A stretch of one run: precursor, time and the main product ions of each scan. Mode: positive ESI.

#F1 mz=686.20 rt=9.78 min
mz,intensity
73.05,20
91.06,64
149.04,8
167.06,31
221.08,11
225.04,36
226.04,10
227.04,11
239.09,49
240.10,14
241.09,13
285.01,14
287.01,6
299.06,22
300.06,7
342.02,7
343.01,9
355.07,44
356.07,20
357.07,46
359.03,89
360.03,42
361.03,100
418.99,6
420.99,13
429.09,35
430.09,22
431.09,70

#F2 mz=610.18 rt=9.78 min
mz,intensity
73.05,6
91.06,21
149.04,3
167.06,12
221.08,7
239.09,33
285.01,22
299.06,26
344.98,3
355.07,100
373.08,8
415.04,8
419.00,8

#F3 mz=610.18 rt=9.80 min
mz,intensity
73.05,7
91.06,20
149.05,3
167.06,11
221.08,7
239.09,29
285.01,22
299.06,24
344.98,5
355.07,100
373.08,7
415.04,9
419.00,9

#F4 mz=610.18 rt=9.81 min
mz,intensity
73.05,7
91.06,18
149.05,4
167.06,13
221.08,5
239.09,33
285.01,24
299.06,25
344.98,3
355.07,100
373.08,8
415.04,7
418.99,10

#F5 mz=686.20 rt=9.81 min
mz,intensity
73.05,22
91.06,67
149.05,13
167.06,38
221.08,8
223.06,9
225.04,35
226.04,10
227.04,10
239.09,51
240.10,16
241.09,24
285.01,18
287.01,9
299.06,27
300.06,9
301.06,13
343.02,11
355.07,53
356.07,27
357.07,59
359.03,92
360.03,56
361.03,100
420.99,9
429.09,37
430.09,28
431.09,88

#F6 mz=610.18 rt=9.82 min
mz,intensity
73.05,6
91.06,19
149.04,3
167.06,12
221.08,6
239.09,31
285.01,23
299.06,28
344.98,3
355.07,100
373.08,7
415.04,8
419.00,8

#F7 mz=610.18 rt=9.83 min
mz,intensity
73.05,8
91.06,19
149.05,4
167.06,11
221.08,6
239.09,30
285.01,20
299.06,25
344.98,4
355.07,100
373.08,9
415.04,6
419.00,8

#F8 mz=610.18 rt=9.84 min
mz,intensity
73.05,7
91.06,20
167.06,12
221.08,6
239.09,30
285.01,24
299.06,27
344.98,3
355.07,100
373.08,8
415.04,7
419.00,9

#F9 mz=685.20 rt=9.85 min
mz,intensity
73.05,19
91.06,55
149.05,11
167.06,23
168.06,8
221.09,9
225.04,29
226.04,13
239.09,41
240.09,26
285.01,13
286.01,9
296.10,6
299.06,18
300.06,19
335.48,6
335.51,7
341.02,8
342.02,6
355.07,39
356.07,46
359.03,98
360.03,100
374.08,4
419.00,8
420.00,10
429.09,42
430.09,81

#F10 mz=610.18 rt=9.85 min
mz,intensity
73.05,8
91.06,20
149.05,3
167.06,14
221.08,7
239.10,33
285.01,25
299.06,28
344.98,5
355.07,100
373.08,8
415.04,8
419.00,9
489.06,3

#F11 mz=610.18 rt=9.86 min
mz,intensity
73.05,7
91.06,19
149.04,3
167.06,11
221.08,7
239.09,32
285.01,21
299.06,29
344.98,4
355.07,100
373.08,9
415.04,8
419.00,10

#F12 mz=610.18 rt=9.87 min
mz,intensity
73.05,6
91.06,19
149.04,3
167.06,10
221.08,6
239.09,32
285.01,21
299.06,26
355.07,100
373.08,8
415.04,7
419.00,7

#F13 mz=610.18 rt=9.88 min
mz,intensity
73.05,9
91.06,21
149.04,4
167.06,12
221.08,6
239.09,35
285.01,22
299.06,28
344.98,4
355.07,100
373.08,9
415.04,7
418.99,10

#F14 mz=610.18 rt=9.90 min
mz,intensity
73.05,6
91.06,20
149.04,4
167.06,11
221.08,6
239.10,31
285.01,21
299.06,25
344.98,4
355.07,100
373.08,8
415.04,6
419.00,9

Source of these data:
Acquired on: Orbitrap Fusion
Study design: Cobalamin chemotyping of cyanobacterial cultures. Two Microcystis aeruginosa strains (PCC7806 and PCC9806) are profiled alongside a Spirulina sample and a vitamin B12 standard for comparison.
Run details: method: Orbitrap Fusion; run type: standard; material: vitamin B12 (cobalamin)
Study: Microcystis cobalamin chemotyping
Tags: Microcystis, cobalamin
Accession: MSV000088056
